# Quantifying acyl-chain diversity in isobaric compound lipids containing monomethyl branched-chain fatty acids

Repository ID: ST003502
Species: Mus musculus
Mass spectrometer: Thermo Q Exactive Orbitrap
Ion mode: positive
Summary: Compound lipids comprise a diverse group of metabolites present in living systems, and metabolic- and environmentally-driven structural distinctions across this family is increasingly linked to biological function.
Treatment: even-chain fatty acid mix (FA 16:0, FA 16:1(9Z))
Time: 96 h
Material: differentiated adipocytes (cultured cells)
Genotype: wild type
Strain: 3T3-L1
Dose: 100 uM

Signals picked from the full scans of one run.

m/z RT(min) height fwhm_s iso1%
894.7534 24.38 2.6e7 8 64
902.8154 24.38 1.7e7 7 68
888.7995 24.38 1.1e7 8 59
916.8318 24.38 9.1e6 8 63
832.7378 24.39 5.6e8 7 59
561.4867 24.39 9.5e6 8 46
806.7226 24.41 1.2e9 8 56
535.4713 24.41 2.4e7 8 35
862.7843 24.41 2.0e7 9 60
890.8148 24.41 1.9e7 9 63
547.4711 24.41 1.3e7 8 39
868.7369 24.41 6.2e6 6 60
827.6530 24.41 5.1e6 9 48
1626.3814 24.41 3.3e6 8 102
811.6770 24.42 4.0e7 9 52
876.8001 24.42 3.7e7 8 56
849.7716 24.42 6.8e6 9 -
1600.3664 24.42 4.5e6 8 96
807.7881 24.42 3.2e6 8 -
521.4554 24.44 4.9e6 9 31
780.7068 24.45 2.7e8 9 54
836.7647 24.45 8.0e6 11 46
509.4560 24.45 3.2e6 8 44
533.4559 24.45 2.7e6 8 33
850.7833 24.47 1.2e7 9 51
785.6617 24.48 9.0e6 9 46
754.6908 24.49 2.8e7 8 51
858.7531 24.52 2.9e7 10 58
882.7522 24.52 3.1e6 8 -
863.7089 24.54 2.7e6 10 58
922.7848 24.59 4.3e6 8 70
492.4039 24.59 4.0e6 15 38
436.3414 24.59 3.9e6 11 29
870.7533 24.62 4.4e7 6 62
896.7690 24.62 3.1e7 7 67
875.7087 24.62 5.1e6 5 62
901.7248 24.62 3.9e6 7 64
478.3883 24.65 8.5e6 35 34
768.7061 24.65 2.7e6 7 -
930.8471 24.68 1.7e7 5 66
867.6815 24.68 4.3e6 5 60
1680.4294 24.68 3.7e6 3 101
851.7075 24.69 4.1e7 5 58
916.8312 24.69 3.2e7 5 70
874.7839 24.69 2.0e7 7 61
902.8156 24.69 1.9e7 5 61
888.8003 24.69 1.1e7 6 69
908.7682 24.69 3.8e6 7 76
1654.4139 24.69 2.7e6 8 159
846.7532 24.71 1.1e9 7 60
575.5024 24.71 2.2e7 6 42
890.8156 24.74 4.3e7 11 68
876.7991 24.74 2.3e7 12 60
825.6918 24.75 4.9e7 10 52
547.4711 24.75 3.4e7 8 34
904.8309 24.75 2.3e7 12 63
1629.3989 24.75 5.2e6 11 74
841.6668 24.75 4.8e6 12 64
882.7557 24.75 4.0e6 7 54
803.7099 24.75 3.8e6 8 -
1623.4413 24.75 3.0e6 8 102
820.7380 24.77 2.6e9 8 57
549.4869 24.77 6.0e7 8 36
794.7224 24.81 7.4e8 9 55
521.4556 24.81 1.1e7 11 52
535.4705 24.81 3.2e6 10 41
806.7214 24.82 1.8e7 3 -
832.7353 24.82 1.2e7 6 53
818.7235 24.82 1.1e7 4 59
523.4717 24.82 1.1e7 8 39
878.8140 24.82 1.0e7 12 62
780.7058 24.82 5.6e6 6 -
1628.3957 24.82 4.4e6 10 -
1602.3834 24.82 3.0e6 11 116
864.7998 24.84 1.9e7 10 61
850.7774 24.84 1.2e7 15 52
858.7538 24.84 1.1e7 8 57
768.7066 24.85 8.9e7 8 48
872.7686 24.85 4.6e7 13 67
799.6771 24.85 1.2e7 10 59
896.7699 24.85 4.3e6 9 -
838.7822 24.86 4.0e6 8 50
870.7523 24.91 4.2e6 8 70
877.7259 24.91 3.0e6 12 64
910.7847 24.93 4.9e6 9 72
492.4040 24.98 3.6e6 12 -
436.3414 24.98 3.3e6 10 28
813.6932 24.98 2.8e6 6 -
884.7688 24.99 1.5e7 8 60
782.7224 25.01 6.7e6 6 51
888.8003 25.02 8.6e6 7 63
860.7689 25.03 3.5e8 7 59
865.7238 25.03 1.7e7 7 63
930.8473 25.03 1.0e7 6 63
922.7846 25.03 8.9e6 7 65
944.8625 25.03 5.4e6 6 77
589.5179 25.03 3.4e6 7 50
818.7245 25.05 5.0e6 5 51
575.5024 25.06 6.4e6 8 40
904.8312 25.08 3.4e7 8 64
